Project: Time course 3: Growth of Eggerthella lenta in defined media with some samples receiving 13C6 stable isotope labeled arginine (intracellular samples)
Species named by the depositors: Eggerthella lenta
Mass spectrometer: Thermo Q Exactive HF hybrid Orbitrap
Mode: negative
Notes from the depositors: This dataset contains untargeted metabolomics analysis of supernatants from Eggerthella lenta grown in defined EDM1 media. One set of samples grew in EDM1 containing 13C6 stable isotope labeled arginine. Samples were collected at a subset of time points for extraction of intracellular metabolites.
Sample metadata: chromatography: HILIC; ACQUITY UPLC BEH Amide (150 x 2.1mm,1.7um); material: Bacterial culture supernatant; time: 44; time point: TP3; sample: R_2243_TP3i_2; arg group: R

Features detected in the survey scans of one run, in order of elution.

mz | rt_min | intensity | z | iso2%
110.934 | 1.23 | 1.9e4 | - | -
100.961 | 1.23 | 1.9e4 | - | -
403.831 | 1.23 | 1.8e4 | - | -
315.834 | 1.23 | 1.7e4 | - | -
143.952 | 1.23 | 1.6e4 | - | -
482.791 | 1.23 | 1.6e4 | - | -
341.836 | 1.23 | 1.6e4 | - | -
126.881 | 1.23 | 1.4e4 | - | -
69.009 | 1.23 | 1.3e4 | - | -
163.929 | 1.24 | 1.5e5 | - | -
136.863 | 1.24 | 1.4e5 | - | -
199.098 | 1.24 | 6.1e4 | - | -
159.887 | 1.24 | 6.1e4 | - | -
221.082 | 1.24 | 5.9e4 | - | -
136.910 | 1.24 | 5.3e4 | - | -
212.130 | 1.24 | 4.7e4 | - | -
321.873 | 1.24 | 4.3e4 | - | -
213.917 | 1.24 | 3.5e4 | - | -
169.087 | 1.24 | 3.4e4 | - | -
199.887 | 1.24 | 3.3e4 | - | -
173.104 | 1.24 | 3.1e4 | - | -
285.207 | 1.24 | 2.9e4 | - | -
63.993 | 1.24 | 2.9e4 | - | -
231.995 | 1.24 | 2.9e4 | - | -
125.900 | 1.24 | 2.7e4 | - | -
388.842 | 1.24 | 2.7e4 | - | -
379.866 | 1.24 | 2.5e4 | - | -
138.860 | 1.24 | 2.4e4 | - | -
124.891 | 1.24 | 2.3e4 | - | -
211.915 | 1.24 | 2.2e4 | - | -
94.981 | 1.24 | 1.9e4 | - | -
165.929 | 1.24 | 1.9e4 | - | -
91.939 | 1.24 | 1.8e4 | - | -
356.829 | 1.24 | 1.5e4 | - | -
320.864 | 1.24 | 1.4e4 | - | -
366.858 | 1.25 | 5.8e4 | - | -
190.979 | 1.25 | 4.7e4 | - | -
146.972 | 1.25 | 4.1e4 | - | -
98.907 | 1.25 | 3.5e4 | - | -
172.958 | 1.25 | 2.9e4 | - | -
340.855 | 1.25 | 2.6e4 | - | -
227.129 | 1.25 | 2.6e4 | - | -
221.903 | 1.25 | 2.5e4 | - | -
186.906 | 1.25 | 2.0e4 | - | -
65.014 | 1.25 | 1.7e4 | - | -
246.928 | 1.25 | 1.4e4 | - | -
216.936 | 1.25 | 1.3e4 | - | -
167.071 | 1.26 | 1.6e5 | - | -
185.082 | 1.26 | 1.5e5 | - | -
171.066 | 1.26 | 1.5e5 | - | -
159.103 | 1.26 | 1.2e5 | - | -
264.948 | 1.26 | 1.1e5 | - | -
109.030 | 1.26 | 1.1e5 | - | -
119.017 | 1.26 | 7.7e4 | - | -
187.134 | 1.26 | 5.5e4 | - | -
211.098 | 1.26 | 5.4e4 | - | -
197.082 | 1.26 | 4.8e4 | - | -
155.071 | 1.26 | 3.9e4 | - | -
146.942 | 1.26 | 3.8e4 | - | -
202.929 | 1.26 | 3.2e4 | - | -
88.040 | 1.26 | 3.2e4 | - | -
212.087 | 1.26 | 3.0e4 | - | -
171.103 | 1.26 | 2.6e4 | - | -
112.041 | 1.26 | 1.7e4 | - | -
189.941 | 1.26 | 1.6e4 | - | -
85.030 | 1.27 | 1.2e5 | - | -
114.056 | 1.27 | 3.6e4 | - | -
234.762 | 1.27 | 3.3e4 | - | -
237.903 | 1.27 | 3.0e4 | - | -
405.029 | 1.27 | 2.2e4 | - | -
116.025 | 1.27 | 2.2e4 | - | -
239.129 | 1.27 | 1.8e4 | - | -
297.925 | 1.28 | 5.4e4 | - | -
212.063 | 1.28 | 3.2e4 | - | -
148.044 | 1.28 | 3.1e4 | - | -
103.977 | 1.28 | 2.8e4 | - | -
187.098 | 1.28 | 2.4e4 | - | -
230.766 | 1.28 | 2.0e4 | - | -
101.981 | 1.28 | 2.0e4 | - | -
357.011 | 1.28 | 2.0e4 | - | -
407.169 | 1.28 | 1.9e4 | - | -
270.208 | 1.29 | 4.5e4 | - | -
201.113 | 1.29 | 4.0e4 | - | -
183.898 | 1.29 | 3.8e4 | - | -
258.081 | 1.29 | 3.5e4 | - | -
182.989 | 1.29 | 2.4e4 | - | -
213.964 | 1.29 | 1.7e4 | - | -
185.093 | 1.29 | 1.4e4 | - | -
145.087 | 1.30 | 1.4e5 | - | -
232.764 | 1.31 | 3.7e4 | - | -
328.904 | 1.31 | 2.9e4 | - | -
214.926 | 1.31 | 2.4e4 | - | -
434.845 | 1.32 | 4.9e4 | - | -
347.890 | 1.32 | 4.6e4 | - | -
413.852 | 1.32 | 2.9e4 | - | -
233.155 | 1.32 | 2.7e4 | - | -
288.900 | 1.33 | 1.7e5 | - | -
264.934 | 1.33 | 1.5e5 | - | -
401.885 | 1.33 | 1.3e5 | - | -
241.914 | 1.33 | 1.3e5 | - | -
212.911 | 1.33 | 1.2e5 | - | -
154.974 | 1.33 | 1.1e5 | - | -
398.887 | 1.33 | 1.0e5 | - | -
345.894 | 1.33 | 9.0e4 | - | -
411.855 | 1.33 | 7.4e4 | - | -
113.324 | 1.33 | 7.2e4 | - | -
485.842 | 1.33 | 6.6e4 | - | -
297.153 | 1.33 | 6.4e4 | - | -
152.978 | 1.33 | 6.2e4 | - | -
403.884 | 1.33 | 5.9e4 | - | -
479.869 | 1.33 | 5.7e4 | - | -
186.002 | 1.33 | 5.4e4 | - | -
341.898 | 1.33 | 5.2e4 | - | -
180.973 | 1.33 | 5.0e4 | - | -
404.847 | 1.33 | 4.3e4 | - | -
384.935 | 1.33 | 4.3e4 | - | -
452.850 | 1.33 | 4.2e4 | - | -
342.897 | 1.33 | 4.2e4 | - | -
271.016 | 1.33 | 3.5e4 | - | -
489.871 | 1.33 | 3.3e4 | - | -
435.894 | 1.33 | 3.3e4 | - | -
207.051 | 1.33 | 2.8e4 | - | -
137.905 | 1.33 | 2.3e4 | - | -
112.648 | 1.34 | 1.3e5 | - | -
290.899 | 1.34 | 1.0e5 | - | -
417.855 | 1.34 | 5.7e4 | - | -
314.879 | 1.34 | 4.9e4 | - | -
102.934 | 1.34 | 4.3e4 | - | -
255.929 | 1.34 | 3.4e4 | - | -
303.914 | 1.34 | 3.1e4 | - | -
231.885 | 1.34 | 3.1e4 | - | -
158.991 | 1.34 | 3.0e4 | - | -
262.912 | 1.34 | 2.7e4 | - | -
256.921 | 1.34 | 2.4e4 | - | -
115.040 | 1.36 | 6.4e4 | - | -
377.034 | 1.36 | 3.4e4 | - | -
238.858 | 1.37 | 1.5e5 | - | -
240.855 | 1.37 | 9.1e4 | - | -
333.839 | 1.37 | 8.2e4 | - | -
335.836 | 1.37 | 6.8e4 | - | -
344.896 | 1.37 | 4.5e4 | - | -
273.827 | 1.37 | 3.8e4 | - | -
328.232 | 1.37 | 2.7e4 | - | -
234.761 | 1.37 | 2.0e4 | - | -
213.937 | 1.37 | 1.4e4 | - | -
201.113 | 1.38 | 1.7e5 | - | -
202.998 | 1.38 | 3.7e4 | - | -
114.056 | 1.38 | 2.6e4 | - | -
283.856 | 1.38 | 2.5e4 | - | -
98.939 | 1.38 | 2.3e4 | - | -
103.977 | 1.38 | 2.1e4 | - | -
343.868 | 1.38 | 1.4e4 | - | -
293.886 | 1.38 | 1.3e4 | - | -
173.118 | 1.39 | 2.7e4 | - | -
237.903 | 1.39 | 2.1e4 | - | -
101.981 | 1.39 | 1.8e4 | - | -
125.024 | 1.40 | 1.7e4 | - | -
201.077 | 1.42 | 1.8e4 | - | -
91.019 | 1.44 | 4.9e4 | - | -
287.023 | 1.44 | 4.3e4 | - | -
155.874 | 1.44 | 3.2e4 | - | -
159.103 | 1.44 | 2.5e4 | - | -
110.025 | 1.44 | 1.9e4 | - | -
134.895 | 1.44 | 1.5e4 | - | -
172.958 | 1.44 | 1.4e4 | - | -
257.140 | 1.44 | 1.4e4 | - | -
246.864 | 1.44 | 1.2e4 | - | -
172.041 | 1.45 | 2.7e4 | - | -
126.031 | 1.45 | 1.8e4 | - | -
90.999 | 1.45 | 1.6e4 | - | -
337.844 | 1.45 | 1.3e4 | - | -
168.990 | 1.45 | 1.3e4 | - | -
123.902 | 1.46 | 2.9e4 | - | -
163.025 | 1.46 | 2.5e4 | - | -
143.071 | 1.46 | 1.3e4 | - | -
152.986 | 1.47 | 1.0e5 | - | -
275.880 | 1.47 | 3.3e4 | - | -
112.999 | 1.47 | 3.0e4 | - | -
360.881 | 1.47 | 2.1e4 | - | -
482.790 | 1.47 | 2.1e4 | - | -
143.035 | 1.47 | 2.0e4 | - | -
154.015 | 1.47 | 1.9e4 | - | -
498.785 | 1.47 | 1.8e4 | - | -
182.989 | 1.47 | 1.7e4 | - | -
174.089 | 1.47 | 1.6e4 | - | -
189.940 | 1.47 | 1.6e4 | - | -
157.872 | 1.47 | 1.6e4 | - | -
286.185 | 1.47 | 1.6e4 | - | -
218.974 | 1.47 | 1.5e4 | - | -
163.898 | 1.47 | 1.4e4 | - | -
174.926 | 1.47 | 1.3e4 | - | -
125.036 | 1.47 | 1.3e4 | - | -
127.040 | 1.48 | 5.1e4 | - | -
91.006 | 1.48 | 3.3e4 | - | -
138.860 | 1.48 | 3.2e4 | - | -
190.939 | 1.48 | 2.3e4 | - | -
179.125 | 1.48 | 1.5e4 | - | -
69.007 | 1.48 | 1.4e4 | - | -
74.025 | 1.48 | 1.3e4 | - | -
271.923 | 1.48 | 1.2e4 | - | -
151.040 | 1.48 | 1.2e4 | - | -
200.129 | 1.49 | 7.7e4 | - | -
157.051 | 1.49 | 7.0e4 | - | -
212.133 | 1.49 | 2.9e4 | - | -
337.862 | 1.49 | 1.9e4 | - | -
143.952 | 1.49 | 1.9e4 | - | -
205.840 | 1.49 | 1.8e4 | - | -
486.767 | 1.49 | 1.8e4 | - | -
408.824 | 1.49 | 1.7e4 | - | -
214.938 | 1.49 | 1.5e4 | - | -
187.908 | 1.49 | 1.3e4 | - | -
113.061 | 1.49 | 1.2e4 | - | -
318.045 | 1.51 | 5.0e4 | - | -
225.897 | 1.51 | 4.7e4 | - | -
267.047 | 1.51 | 4.5e4 | - | -
172.025 | 1.51 | 3.7e4 | - | -
185.947 | 1.51 | 3.2e4 | - | -
217.866 | 1.51 | 2.6e4 | - | -
351.868 | 1.51 | 2.4e4 | - | -
133.051 | 1.51 | 2.3e4 | - | -
321.872 | 1.51 | 2.2e4 | - | -
204.051 | 1.51 | 2.0e4 | - | -
391.872 | 1.51 | 1.9e4 | - | -
240.028 | 1.51 | 1.9e4 | - | -
327.977 | 1.51 | 1.7e4 | - | -
156.030 | 1.51 | 1.7e4 | - | -
91.000 | 1.51 | 1.5e4 | - | -
242.888 | 1.51 | 1.5e4 | - | -
113.024 | 1.51 | 1.5e4 | - | -
112.004 | 1.51 | 1.4e4 | - | -
292.870 | 1.51 | 1.3e4 | - | -
138.056 | 1.52 | 1.6e5 | - | -
182.046 | 1.52 | 5.8e4 | - | -
221.843 | 1.52 | 2.8e4 | - | -
146.941 | 1.52 | 2.7e4 | - | -
95.025 | 1.52 | 2.5e4 | - | -
326.830 | 1.52 | 2.4e4 | - | -
355.850 | 1.52 | 2.1e4 | - | -
102.934 | 1.52 | 1.9e4 | - | -
319.028 | 1.52 | 1.9e4 | - | -
128.878 | 1.52 | 1.7e4 | - | -
89.926 | 1.52 | 1.7e4 | - | -
231.945 | 1.52 | 1.6e4 | - | -
144.030 | 1.52 | 1.6e4 | - | -
467.803 | 1.52 | 1.3e4 | - | -
142.929 | 1.52 | 1.3e4 | - | -
265.851 | 1.53 | 5.2e4 | - | -
205.035 | 1.53 | 3.4e4 | - | -
229.874 | 1.53 | 2.8e4 | - | -
185.082 | 1.53 | 2.7e4 | - | -
100.905 | 1.53 | 1.4e4 | - | -
328.829 | 1.53 | 1.2e4 | - | -
137.024 | 1.54 | 1.3e5 | 1 | -
145.087 | 1.54 | 5.5e4 | - | -
136.910 | 1.54 | 5.1e4 | - | -
216.981 | 1.54 | 4.4e4 | - | -
212.129 | 1.54 | 4.3e4 | - | -
219.846 | 1.54 | 4.2e4 | - | -
268.031 | 1.54 | 3.2e4 | - | -
126.881 | 1.54 | 3.1e4 | - | -
388.842 | 1.54 | 2.7e4 | - | -
143.071 | 1.54 | 2.3e4 | - | -
138.907 | 1.54 | 1.9e4 | - | -
227.895 | 1.54 | 1.6e4 | - | -
231.921 | 1.54 | 1.6e4 | - | -
158.847 | 1.54 | 1.5e4 | - | -
93.035 | 1.54 | 1.2e4 | - | -
162.839 | 1.55 | 1.6e5 | - | -
347.872 | 1.55 | 2.0e4 | - | -
157.931 | 1.55 | 2.0e4 | - | -
187.025 | 1.55 | 1.5e4 | - | -
118.927 | 1.55 | 1.3e4 | - | -
137.905 | 1.55 | 1.3e4 | - | -
101.024 | 1.57 | 4.4e4 | - | -
113.009 | 1.57 | 3.6e4 | - | -
146.945 | 1.57 | 1.5e4 | - | -
97.066 | 1.58 | 9.6e4 | - | -
338.859 | 1.59 | 5.9e4 | - | -
155.897 | 1.59 | 1.9e4 | - | -
390.838 | 1.59 | 1.2e4 | - | -
141.868 | 1.61 | 1.0e5 | - | -
339.839 | 1.61 | 7.6e4 | - | -
332.044 | 1.61 | 6.2e4 | - | -
164.836 | 1.61 | 5.9e4 | - | -
61.997 | 1.61 | 3.9e4 | - | -
286.039 | 1.61 | 3.6e4 | - | -
249.110 | 1.61 | 3.0e4 | - | -
261.892 | 1.61 | 2.8e4 | - | -
221.082 | 1.61 | 2.1e4 | - | -
181.992 | 1.61 | 2.0e4 | - | -
118.030 | 1.61 | 1.9e4 | - | -
187.908 | 1.61 | 1.6e4 | - | -
92.920 | 1.61 | 1.5e4 | - | -
349.034 | 1.61 | 1.3e4 | - | -
145.862 | 1.61 | 1.3e4 | - | -
131.083 | 1.61 | 1.2e4 | - | -
376.813 | 1.62 | 2.2e4 | - | -
142.944 | 1.62 | 1.6e4 | - | -
160.842 | 1.63 | 1.6e5 | - | -
328.232 | 1.63 | 3.6e4 | - | -
98.907 | 1.63 | 3.6e4 | - | -
169.929 | 1.63 | 2.0e4 | - | -
112.040 | 1.63 | 1.6e4 | - | -
364.874 | 1.63 | 1.6e4 | - | -
494.791 | 1.63 | 1.3e4 | - | -
167.932 | 1.64 | 5.2e4 | - | -
202.929 | 1.64 | 4.1e4 | - | -
334.864 | 1.64 | 2.7e4 | - | -
231.918 | 1.64 | 2.1e4 | - | -
196.922 | 1.64 | 1.9e4 | - | -
150.916 | 1.64 | 1.7e4 | - | -
320.865 | 1.64 | 1.6e4 | - | -
294.897 | 1.64 | 1.5e4 | - | -
101.952 | 1.64 | 1.4e4 | - | -
270.943 | 1.64 | 1.2e4 | - | -
129.019 | 1.65 | 1.6e5 | - | -
115.076 | 1.65 | 1.5e5 | - | -
109.030 | 1.65 | 7.1e4 | - | -
159.887 | 1.65 | 5.9e4 | - | -
139.007 | 1.65 | 5.1e4 | - | -
307.856 | 1.65 | 5.1e4 | - | -
190.978 | 1.65 | 4.3e4 | - | -
215.869 | 1.65 | 4.2e4 | - | -
91.005 | 1.65 | 4.0e4 | - | -
161.885 | 1.65 | 3.5e4 | - | -
197.049 | 1.65 | 3.5e4 | - | -
340.836 | 1.65 | 3.5e4 | - | -
231.998 | 1.65 | 3.2e4 | - | -
192.933 | 1.65 | 2.9e4 | - | -
231.871 | 1.65 | 2.7e4 | - | -
190.918 | 1.65 | 2.5e4 | - | -
188.888 | 1.65 | 1.9e4 | - | -
263.890 | 1.65 | 1.7e4 | - | -
91.000 | 1.65 | 1.6e4 | - | -
215.074 | 1.65 | 1.5e4 | - | -
185.093 | 1.65 | 1.5e4 | - | -
246.864 | 1.65 | 1.3e4 | - | -
249.942 | 1.65 | 1.2e4 | - | -
230.996 | 1.66 | 3.0e4 | - | -
229.108 | 1.66 | 1.8e4 | - | -
104.928 | 1.66 | 1.5e4 | - | -
183.033 | 1.68 | 1.3e4 | - | -
184.062 | 1.69 | 4.9e4 | - | -
71.014 | 1.69 | 2.3e4 | - | -
115.004 | 1.70 | 1.3e5 | - | -
132.075 | 1.70 | 3.9e4 | - | -
189.113 | 1.70 | 3.5e4 | - | -
198.114 | 1.70 | 1.2e4 | - | -
231.868 | 1.71 | 2.5e4 | - | -
122.033 | 1.71 | 1.6e4 | - | -
192.911 | 1.71 | 1.5e4 | - | -
181.018 | 1.71 | 1.3e4 | - | -
139.873 | 1.71 | 1.2e4 | - | -
185.866 | 1.72 | 7.7e4 | - | -
170.871 | 1.72 | 4.6e4 | - | -
267.848 | 1.72 | 3.9e4 | - | -
190.881 | 1.72 | 3.9e4 | - | -
92.929 | 1.72 | 3.9e4 | - | -
146.907 | 1.72 | 3.0e4 | - | -
317.831 | 1.72 | 2.5e4 | - | -
258.991 | 1.72 | 1.5e4 | - | -
187.814 | 1.72 | 1.4e4 | - | -
297.827 | 1.72 | 1.4e4 | - | -
244.897 | 1.72 | 1.3e4 | - | -
232.000 | 1.74 | 2.0e4 | - | -
214.940 | 1.74 | 1.7e4 | - | -
255.091 | 1.74 | 1.3e4 | - | -
193.927 | 1.74 | 1.2e4 | - | -
143.054 | 1.75 | 1.2e4 | - | -
118.051 | 1.76 | 1.3e5 | - | -
172.098 | 1.76 | 1.3e5 | - | -
129.056 | 1.76 | 1.3e5 | - | -
386.842 | 1.76 | 8.1e4 | - | -
234.934 | 1.76 | 5.5e4 | - | -
236.931 | 1.76 | 3.7e4 | - | -
285.909 | 1.76 | 3.7e4 | - | -
182.897 | 1.76 | 3.6e4 | - | -
350.868 | 1.76 | 2.5e4 | - | -
124.991 | 1.76 | 2.5e4 | - | -
340.855 | 1.76 | 2.3e4 | - | -
484.791 | 1.76 | 2.0e4 | - | -
171.066 | 1.76 | 1.9e4 | - | -
146.945 | 1.76 | 1.8e4 | - | -
277.877 | 1.76 | 1.5e4 | - | -
150.934 | 1.76 | 1.3e4 | - | -
149.937 | 1.76 | 1.3e4 | - | -
200.031 | 1.78 | 8.6e4 | - | -
138.033 | 1.78 | 7.0e4 | - | -
199.887 | 1.78 | 5.7e4 | - | -
144.045 | 1.78 | 5.1e4 | - | -
251.029 | 1.78 | 4.8e4 | - | -
91.019 | 1.78 | 4.8e4 | - | -
61.979 | 1.78 | 3.9e4 | - | -
63.993 | 1.78 | 2.0e4 | - | -
84.009 | 1.78 | 1.9e4 | - | -
223.900 | 1.78 | 1.5e4 | - | -
242.888 | 1.78 | 1.2e4 | - | -
169.062 | 1.78 | 1.2e4 | - | -
173.082 | 1.79 | 1.2e5 | - | -
137.038 | 1.79 | 1.1e5 | - | -
